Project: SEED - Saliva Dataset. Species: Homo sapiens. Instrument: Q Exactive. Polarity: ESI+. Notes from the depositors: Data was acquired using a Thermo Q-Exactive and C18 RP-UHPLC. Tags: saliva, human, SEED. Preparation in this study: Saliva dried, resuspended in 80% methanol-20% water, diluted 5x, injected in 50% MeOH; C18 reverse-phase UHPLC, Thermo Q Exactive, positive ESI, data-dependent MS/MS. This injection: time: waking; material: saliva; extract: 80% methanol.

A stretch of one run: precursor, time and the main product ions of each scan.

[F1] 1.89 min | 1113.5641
70.065	100
129.102	4
183.076	12
226.119	4
244.129	6
266.113	54
335.170	11

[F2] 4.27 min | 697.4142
70.065	100
72.081	5
86.096	5
267.134	62
352.225	3
380.219	33
479.283	9

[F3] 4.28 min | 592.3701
70.065	100
72.081	3
86.097	4
267.107	5
267.134	86
268.138	3
380.218	43
381.220	5
479.278	3

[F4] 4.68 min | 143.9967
56.965	3
79.018	9
84.960	77
88.023	6
97.008	10
102.970	15
104.009	3
120.024	17
120.981	4
121.966	12
122.019	100

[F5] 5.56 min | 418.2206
119.086	100
120.089	71
121.092	18

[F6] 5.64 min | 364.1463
56.965	10
113.964	36
115.964	30
131.975	20
136.922	15
154.932	40
172.943	100
190.953	75
195.959	10
213.969	14
259.135	10
323.119	35
341.131	96
359.141	15

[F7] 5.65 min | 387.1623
56.965	8
136.921	12
154.932	32
172.943	86
190.953	62
305.110	4
323.120	36
324.124	3
341.131	100
342.135	9
359.141	10

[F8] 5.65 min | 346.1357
56.965	16
136.922	11
154.932	32
172.943	100
190.953	79
195.958	3
208.965	3
323.120	19
341.131	53
342.134	4

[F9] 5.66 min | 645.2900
89.964	35
113.964	16
131.975	3
169.920	10
187.931	100
205.942	10
211.931	24
241.126	3
259.135	13
339.094	8
357.103	6
362.108	6

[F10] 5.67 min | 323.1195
56.965	17
136.922	10
154.932	33
172.943	100
190.953	89
208.963	3
259.135	8
323.118	15

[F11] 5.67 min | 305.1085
56.965	26
136.922	7
154.932	22
172.943	87
190.953	100
195.959	3
208.964	4

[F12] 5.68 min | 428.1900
136.922	11
154.932	22
172.943	47
190.953	39
323.119	29
324.125	3
341.131	100
342.134	8
359.141	10
364.148	7

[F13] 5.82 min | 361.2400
59.050	5
69.961	5
81.034	7
83.072	5
98.957	6
113.964	47
131.975	22
211.931	12
232.930	7
259.136	10
272.837	5
361.235	100

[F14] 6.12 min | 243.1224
59.050	96
81.034	6
95.050	3
97.065	5
103.075	35
109.029	27
125.023	4
125.060	6
127.039	14
139.039	4
141.054	21
185.081	29
243.121	100

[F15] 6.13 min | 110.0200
72.937	3
77.999	10
81.034	16
87.004	100
88.004	9
96.009	11
97.010	5

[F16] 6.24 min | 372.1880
56.965	61
60.957	4
277.087	5
283.194	7
283.750	5
331.160	6
349.173	56
367.183	100

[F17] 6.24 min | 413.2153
56.965	30
70.014	5
349.172	43
367.183	100

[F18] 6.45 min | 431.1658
72.937	8
113.964	100
131.974	50
211.931	37
229.942	8
269.155	13
285.151	9
287.167	56
288.170	6
305.178	7
328.191	4
367.125	8
385.134	11

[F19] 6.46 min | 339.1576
142.939	94
339.158	100

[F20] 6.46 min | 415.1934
56.965	12
119.086	8
136.921	9
154.932	33
172.943	100
190.953	75
351.152	38
369.162	78
370.164	9
387.174	8

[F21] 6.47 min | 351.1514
52.927	3
56.965	18
89.060	9
90.977	5
136.922	10
154.932	34
172.943	100
190.953	100
287.167	10
311.309	5
351.154	15

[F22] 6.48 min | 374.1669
56.965	15
136.922	12
154.932	30
172.943	100
190.953	82
208.965	4
333.140	4
351.152	25
369.162	44
370.167	3

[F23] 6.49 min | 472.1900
113.964	100
131.974	41
154.967	4
172.977	22
211.931	51
229.942	10
252.933	15
269.156	14
285.150	9
287.167	63
367.125	25
385.135	23
390.141	5
403.145	5

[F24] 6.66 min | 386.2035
56.965	80
84.070	4
109.944	4
297.211	19
345.180	8
363.188	79
381.198	100
382.207	6

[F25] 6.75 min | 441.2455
56.965	68
58.011	5
68.901	6
185.126	7
311.223	8
377.207	11
395.214	100
413.225	12

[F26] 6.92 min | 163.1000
72.937	35
90.948	14
113.964	100
131.974	40
154.990	5
163.098	29

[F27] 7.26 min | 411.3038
87.936	3
96.886	3
179.820	3
297.236	18
336.969	4
365.296	4
411.304	100

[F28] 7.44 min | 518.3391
57.070	27
115.976	6
200.060	7
263.047	25
319.111	52
375.173	100
411.931	7
431.235	35
487.294	12

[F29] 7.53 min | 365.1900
85.966	6
99.860	5
104.004	5
163.157	6
213.935	7
279.104	9
281.120	13
299.130	12
301.145	100
319.156	49

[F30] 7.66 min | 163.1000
71.930	4
72.937	30
90.948	13
105.033	3
112.967	4
113.964	100
122.071	3
131.974	42
154.990	4
163.098	45
